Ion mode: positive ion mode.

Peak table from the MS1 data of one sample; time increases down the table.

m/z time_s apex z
836.117 63 1.8e1 -
396.032 64 4.3e1 -
495.001 64 3.6e1 -
433.017 64 1.9e1 -
175.115 64 1.7e1 -
141.953 64 1.5e1 -
219.027 65 1.6e1 -
324.010 66 1.7e1 -
113.960 66 1.4e1 -
205.947 66 1.9e1 -
203.053 67 1.3e1 -
264.013 68 2.9e1 -
291.014 68 2.7e1 -
321.952 68 2.3e1 -
123.043 69 2.0e1 -
368.004 71 1.3e1 -
365.097 72 6.5e1 -
396.023 72 3.9e1 -
139.031 72 1.4e1 -
138.999 72 2.6e1 -
543.114 73 5.0e1 -
349.954 73 1.3e1 -
147.075 73 4.0e1 -
275.996 73 3.0e1 -
382.072 74 7.9e1 -
325.038 74 4.9e1 -
406.990 78 1.5e1 -
157.012 78 3.2e1 -
133.055 78 2.2e1 -
152.055 79 5.1e1 -
514.113 79 3.5e1 -
275.980 79 2.0e1 -
356.150 80 6.0e1 -
136.058 80 5.9e1 -
485.113 80 4.5e1 -
157.008 80 3.2e1 -
161.090 80 7.2e1 -
124.039 80 3.2e1 -
279.035 80 1.7e1 -
189.036 81 2.9e1 -
382.078 81 3.5e1 -
139.001 82 4.7e1 -
147.075 82 1.9e1 -
129.018 82 6.1e1 -
130.965 82 1.5e1 -
437.980 83 2.0e1 -
189.040 84 3.0e1 -
123.042 85 4.7e1 -
102.051 86 1.2e1 -
348.067 87 5.0e1 -
104.052 87 5.0e1 -
588.048 87 1.4e1 -
118.085 88 1.3e1 -
148.057 88 2.9e1 -
291.943 88 1.4e1 -
230.985 89 3.2e1 -
542.061 89 5.1e1 -
261.055 89 2.6e1 -
125.021 90 6.2e1 -
143.032 90 5.7e1 -
123.005 90 2.6e1 -
463.986 90 2.1e1 -
447.968 90 1.7e1 -
123.046 90 7.2e1 -
187.018 90 1.9e1 -
435.974 90 1.7e1 -
147.072 90 1.5e1 -
451.980 91 2.6e1 -
442.971 91 2.4e1 -
682.901 91 1.9e1 -
440.977 91 7.1e1 -
215.013 91 5.6e1 -
189.119 91 4.2e1 -
187.107 91 2.5e1 -
485.009 91 1.5e1 -
134.039 91 1.2e1 -
147.028 92 4.3e1 -
391.979 92 3.2e1 -
189.037 92 2.1e1 -
231.988 92 1.3e1 -
248.026 92 3.6e1 -
406.141 92 3.4e1 -
589.054 92 2.2e1 -
415.081 92 1.6e1 -
436.976 92 1.3e1 -
673.169 93 6.3e1 1
381.070 93 5.8e1 -
244.130 93 1.2e1 -
201.952 93 2.1e1 -
229.152 94 5.3e1 -
115.038 94 1.7e1 -
568.128 94 1.7e1 -
141.955 94 3.8e1 -
113.963 94 2.3e1 -
115.034 94 1.3e1 -
247.036 95 1.6e1 -
128.948 96 2.1e1 -
256.125 96 3.2e1 -
166.063 97 2.8e1 -
346.113 97 1.9e1 -
170.081 97 1.3e1 -
127.039 97 1.3e1 -
130.965 97 2.7e1 -
127.034 97 1.2e1 -
228.967 99 4.7e1 -
158.957 99 3.3e1 -
113.960 99 1.8e1 -
337.081 100 1.5e1 -
121.060 101 1.7e1 -
124.042 102 1.7e1 -
139.002 104 2.0e1 -
158.961 105 4.4e1 -
186.959 105 1.7e1 -
141.957 106 4.8e1 -
130.963 106 2.2e1 -
348.060 106 1.6e1 -
104.103 108 1.3e1 -
166.051 109 5.7e1 -
158.959 109 4.6e1 -
113.958 109 1.9e1 -
147.045 110 4.2e1 -
229.150 111 7.5e1 -
113.032 111 7.1e1 1
137.071 112 2.2e1 -
275.563 113 1.5e1 -
119.047 113 4.4e1 -
308.574 113 2.1e1 -
830.276 113 1.6e1 -
148.051 113 1.6e1 -
269.156 114 8.0e1 -
289.969 114 7.0e1 -
308.079 114 6.6e1 -
241.150 114 6.3e1 -
290.975 114 4.4e1 -
152.052 114 3.9e1 -
221.084 114 2.0e1 -
279.094 115 2.0e1 -
549.219 115 1.3e1 -
113.964 115 2.9e1 -
233.143 115 2.6e1 -
170.043 116 5.7e1 -
188.054 116 1.9e1 -
128.946 116 2.1e1 -
169.010 117 3.5e1 -
348.066 118 4.6e1 -
260.158 118 5.9e1 -
121.062 119 2.9e1 -
270.102 119 5.0e1 -
158.956 120 5.8e1 -
311.116 120 2.2e1 -
703.116 120 1.2e1 -
258.144 121 2.0e1 -
780.300 122 5.6e1 -
288.197 122 2.9e1 -
516.226 122 1.9e1 -
128.949 123 3.0e1 -
116.069 123 2.2e1 -
136.068 125 1.9e1 -
143.111 125 1.5e1 -
113.960 126 4.5e1 -
334.157 127 6.6e1 -
143.954 128 1.3e1 -
141.957 129 4.5e1 -
128.951 129 4.2e1 -
422.101 130 2.7e1 -
158.957 130 6.0e1 -
478.091 131 2.4e1 -
141.953 131 3.6e1 -
114.970 132 1.4e1 -
221.084 132 2.1e1 -
111.015 132 1.3e1 -
114.965 133 1.3e1 -
306.028 135 3.8e1 -
137.055 135 1.7e1 -
296.117 136 4.2e1 -
203.138 137 6.4e1 -
364.030 138 1.6e1 -
286.132 140 4.2e1 -
388.218 140 4.7e1 -
283.127 141 6.0e1 -
374.104 142 5.1e1 -
297.104 142 2.0e1 -
113.966 142 3.6e1 -
314.174 143 3.7e1 -
112.958 144 1.4e1 -
217.154 144 5.2e1 -
179.047 145 3.1e1 -
141.956 145 4.5e1 -
305.115 146 4.6e1 -
321.091 146 4.1e1 -
314.168 146 1.6e1 -
362.168 147 2.3e1 -
130.964 148 4.3e1 -
186.960 148 1.7e1 -
145.925 149 1.6e1 -
215.136 149 2.2e1 -
434.153 150 2.2e1 -
128.950 150 4.4e1 -
286.172 150 4.2e1 -
116.067 150 3.0e1 -
279.098 151 3.3e1 -
189.951 151 1.8e1 -
103.053 153 4.2e1 -
107.043 153 1.9e1 -
149.057 153 5.5e1 -
746.354 153 1.4e1 -
389.210 154 1.7e1 -
107.049 154 1.7e1 -
745.366 155 4.5e1 -
195.120 155 1.6e1 -
137.056 155 5.2e1 -
338.098 155 2.6e1 -
219.131 155 1.8e1 -
398.144 156 2.8e1 -
130.966 156 4.6e1 -
158.000 157 1.8e1 -
246.138 158 1.6e1 -
112.956 158 1.4e1 -
332.168 158 2.1e1 -
137.019 159 2.4e1 -
369.995 159 5.8e1 -
422.141 159 1.8e1 -
157.126 160 1.4e1 -
382.162 160 3.1e1 -
171.064 161 1.9e1 -
233.143 162 1.9e1 -
202.105 162 6.6e1 -
304.180 163 2.1e1 -
132.098 164 1.7e1 -
279.127 164 5.2e1 -
158.081 165 2.5e1 -
286.168 165 1.3e1 -
159.026 166 3.2e1 -
158.003 167 1.4e1 -
260.155 167 6.9e1 -
113.962 167 4.7e1 -
322.205 167 3.8e1 -
143.114 167 1.4e1 -
288.189 168 1.3e1 -
186.958 168 2.1e1 -
111.016 169 2.2e1 -
186.949 169 2.1e1 -
346.191 170 1.9e1 -
331.005 170 1.7e1 -
259.038 171 7.4e1 -
132.101 171 3.3e1 -
159.027 171 3.3e1 -
189.117 173 5.2e1 -
186.955 173 2.5e1 -
231.165 174 8.0e1 -
344.179 174 2.3e1 -
179.124 175 1.7e1 -
335.105 176 5.6e1 -
135.098 176 4.7e1 -
243.131 177 7.6e1 -
229.154 177 4.6e1 -
318.165 178 2.5e1 -
499.094 181 2.0e1 -
146.055 181 2.8e1 -
206.040 184 3.3e1 -
141.954 184 2.6e1 -
158.000 184 2.1e1 -
450.141 185 1.8e1 -
145.930 185 1.4e1 -
916.206 185 2.0e1 -
230.149 187 1.6e1 -
757.160 187 7.6e1 1
116.066 188 1.7e1 -
545.267 188 1.4e1 -
115.962 189 1.3e1 -
886.191 189 2.8e1 -
186.954 190 2.8e1 -
288.195 190 1.8e1 -
261.141 191 2.7e1 -
483.037 193 6.3e1 -
231.061 193 2.7e1 -
113.057 193 1.7e1 -
443.017 194 3.3e1 -
165.051 194 2.1e1 -
141.954 196 2.5e1 -
128.948 197 4.2e1 -
441.098 200 2.4e1 -
261.138 200 6.7e1 -
205.086 201 1.4e1 -
190.046 203 4.8e1 -
600.147 203 1.8e1 -
599.153 203 5.0e1 -
552.251 204 3.9e1 -
169.976 204 1.5e1 -
551.906 205 2.8e1 -
128.951 206 3.8e1 -
295.159 206 2.9e1 -
147.041 207 4.9e1 -
111.016 208 2.5e1 -
693.071 208 5.1e1 -
279.136 210 2.3e1 -
157.998 210 1.3e1 -
130.963 210 4.6e1 -
437.171 210 1.5e1 -
374.227 211 3.7e1 -
259.107 211 2.7e1 -
612.155 211 2.2e1 -
344.179 211 2.2e1 -
145.926 211 1.5e1 -
334.035 213 7.0e1 -
457.100 214 6.6e1 -
127.073 214 6.1e1 -
743.194 214 4.3e1 -
559.117 214 2.3e1 -
458.086 214 1.3e1 -
377.170 215 3.2e1 -
607.592 216 6.0e1 2
724.043 216 2.2e1 -
694.072 217 3.9e1 -
1183.261 217 3.9e1 -
597.135 217 3.4e1 -
114.970 217 1.4e1 -
338.544 217 2.1e1 -
318.033 217 1.4e1 -
495.291 218 3.7e1 -
130.156 218 3.5e1 -
130.965 219 4.4e1 -
727.191 220 6.2e1 1
845.180 220 2.5e1 1
467.109 221 4.0e1 -
147.040 222 5.9e1 -
186.957 222 2.7e1 -
359.216 222 2.0e1 -
402.151 222 2.3e1 -
743.194 223 5.6e1 -
128.950 223 4.3e1 -
113.963 223 5.3e1 -
437.181 223 4.5e1 -
243.043 223 3.1e1 -
438.191 224 1.7e1 -
113.960 225 4.6e1 -
668.316 226 2.3e1 -
596.148 227 6.8e1 -
452.163 227 4.1e1 -
675.069 227 2.5e1 -
345.208 227 2.3e1 -
1193.282 227 2.1e1 -
597.135 228 7.0e1 -
634.047 228 6.9e1 -
635.066 228 6.0e1 -
338.539 228 2.5e1 -
724.043 228 2.2e1 -
629.122 228 2.1e1 -
1163.280 228 7.1e1 -
607.591 228 6.9e1 1
461.109 228 3.2e1 -
111.018 228 2.0e1 -
925.127 228 1.5e1 -
680.058 229 6.3e1 -
681.067 229 4.8e1 -
619.104 229 3.2e1 -
924.110 229 1.8e1 -
406.159 229 7.4e1 -
609.096 229 3.5e1 -
177.053 230 3.6e1 -
186.956 230 2.2e1 -
128.948 231 3.7e1 -
111.018 231 2.0e1 -
604.124 231 3.4e1 -
431.274 232 2.2e1 -
637.099 232 1.5e1 -
1183.240 232 5.3e1 -
549.123 233 2.8e1 -
592.102 233 5.0e1 -
618.060 233 4.3e1 -
1151.264 234 3.6e1 -
568.542 234 3.0e1 -
723.075 234 5.5e1 -
1274.204 236 6.2e1 -
757.194 237 4.7e1 -
128.947 237 3.6e1 -
186.956 237 2.2e1 -
640.257 238 5.6e1 2
641.255 238 1.7e1 -
422.153 239 7.3e1 -
113.962 239 4.3e1 -
431.999 240 3.5e1 -
725.999 240 4.1e1 1
111.016 240 2.7e1 -
263.136 241 2.6e1 -
479.949 241 1.4e1 -
442.124 242 5.1e1 -
130.963 242 3.4e1 -
411.188 242 3.1e1 -
653.801 242 6.0e1 -
128.947 242 4.3e1 -
227.154 242 1.6e1 -
272.105 243 5.9e1 -
403.245 243 2.2e1 -
416.221 243 6.2e1 -
664.061 244 6.8e1 -
452.219 244 5.9e1 -
619.065 244 5.2e1 -
584.108 244 2.6e1 -
1152.276 244 5.7e1 -
